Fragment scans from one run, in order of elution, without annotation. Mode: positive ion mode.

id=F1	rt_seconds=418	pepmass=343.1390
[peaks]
341.261[4] 341.217[5] 341.107[5] 334.216[4] 256.130[4]
249.247[4] 171.016[5] 164.081[11] 163.073[100] 125.113[6]
106.033[4] 105.031[40]
$$$$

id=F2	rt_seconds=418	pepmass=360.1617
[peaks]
357.285[4] 341.234[4] 321.206[4] 319.079[3] 309.199[3]
261.118[3] 183.082[3] 171.039[6] 164.104[4] 164.075[24]
163.073[100] 113.104[4] 106.037[4] 105.032[37]
$$$$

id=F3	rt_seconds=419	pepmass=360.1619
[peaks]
350.203[4] 342.871[4] 341.268[4] 341.206[4] 341.140[4]
321.146[5] 299.171[4] 213.050[5] 185.095[4] 166.083[4]
164.994[4] 164.075[13] 163.107[4] 163.073[100] 149.052[5]
114.100[4] 105.033[39]
$$$$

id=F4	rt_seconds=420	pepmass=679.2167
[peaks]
675.969[3] 675.468[3] 594.242[2] 509.285[2] 414.943[2]
367.138[2] 366.136[21] 365.134[100] 350.274[2] 339.106[3]
338.106[11] 337.102[41] 133.087[2] 117.089[3]
$$$$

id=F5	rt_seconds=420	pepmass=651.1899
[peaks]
645.960[4] 645.459[5] 548.356[4] 546.840[4] 416.171[3]
391.333[3] 377.179[3] 357.184[3] 339.107[4] 338.103[26]
337.104[100] 334.140[3] 327.749[3] 308.699[3] 305.194[3]
303.201[3] 285.281[3] 285.060[3] 221.141[3] 133.083[5]
121.107[4] 106.071[4]
$$$$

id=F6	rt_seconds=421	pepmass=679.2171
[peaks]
677.446[4] 543.956[4] 517.059[3] 500.254[3] 471.327[2]
429.898[3] 425.248[3] 399.120[3] 393.259[2] 367.137[3]
366.138[26] 365.266[2] 365.133[100] 338.104[20] 337.102[64]
249.137[3] 247.076[2] 243.204[3] 242.999[3] 219.103[2]
152.013[3] 133.083[3]
$$$$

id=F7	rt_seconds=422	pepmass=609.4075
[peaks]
607.455[47] 607.383[38] 603.402[100] 601.918[50] 601.429[63]
600.928[69] 588.397[33] 505.153[33] 459.319[51] 422.363[40]
411.342[36] 366.129[33] 337.149[35] 308.137[36] 267.153[54]
177.115[32] 164.081[54] 163.072[49] 144.080[42] 133.083[57]
121.098[31] 113.060[39]
$$$$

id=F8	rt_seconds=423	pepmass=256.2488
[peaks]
246.739[51] 230.887[51] 213.928[38] 201.186[49] 190.920[59]
181.156[54] 163.074[100] 158.155[62] 156.888[51] 105.029[59]
102.085[62]
$$$$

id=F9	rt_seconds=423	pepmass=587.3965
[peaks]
585.346[32] 584.314[33] 582.379[31] 579.917[32] 579.405[63]
578.912[100] 554.794[33] 504.344[31] 460.845[27] 415.222[31]
405.176[30] 375.201[31] 352.066[28] 287.178[32] 274.176[28]
221.134[38] 193.121[30] 177.107[54] 166.086[36] 133.083[73]
131.071[38] 102.067[27]
$$$$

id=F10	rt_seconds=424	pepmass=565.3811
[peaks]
560.368[35] 559.866[50] 559.382[39] 558.913[31] 557.902[40]
557.395[86] 556.892[100] 521.095[29] 499.316[38] 450.270[42]
376.311[32] 365.194[29] 353.204[31] 311.261[33] 299.092[32]
276.154[32] 265.165[36] 252.127[29] 251.126[35] 211.142[33]
166.088[38] 146.093[33]
$$$$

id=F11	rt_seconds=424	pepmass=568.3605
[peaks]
566.469[16] 566.415[65] 565.915[100] 565.410[90] 559.887[16]
559.366[34] 558.401[18] 557.896[34] 557.398[36] 556.895[54]
553.428[22] 548.882[22] 435.269[15] 367.138[16] 355.975[16]
329.302[17] 276.154[16] 255.141[16] 230.160[18] 177.108[15]
133.083[49] 102.063[15]
$$$$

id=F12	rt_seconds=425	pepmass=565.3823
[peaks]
563.387[17] 562.355[26] 559.374[32] 558.566[17] 557.910[37]
557.395[100] 556.893[48] 538.336[16] 525.074[16] 498.583[17]
469.257[17] 458.784[17] 419.019[17] 418.295[17] 394.040[16]
371.785[19] 365.127[26] 348.672[17] 305.744[17] 295.691[19]
133.081[25] 122.062[19]
$$$$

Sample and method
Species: Homo sapiens
Mass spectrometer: maXis
Material: skin swab
Project: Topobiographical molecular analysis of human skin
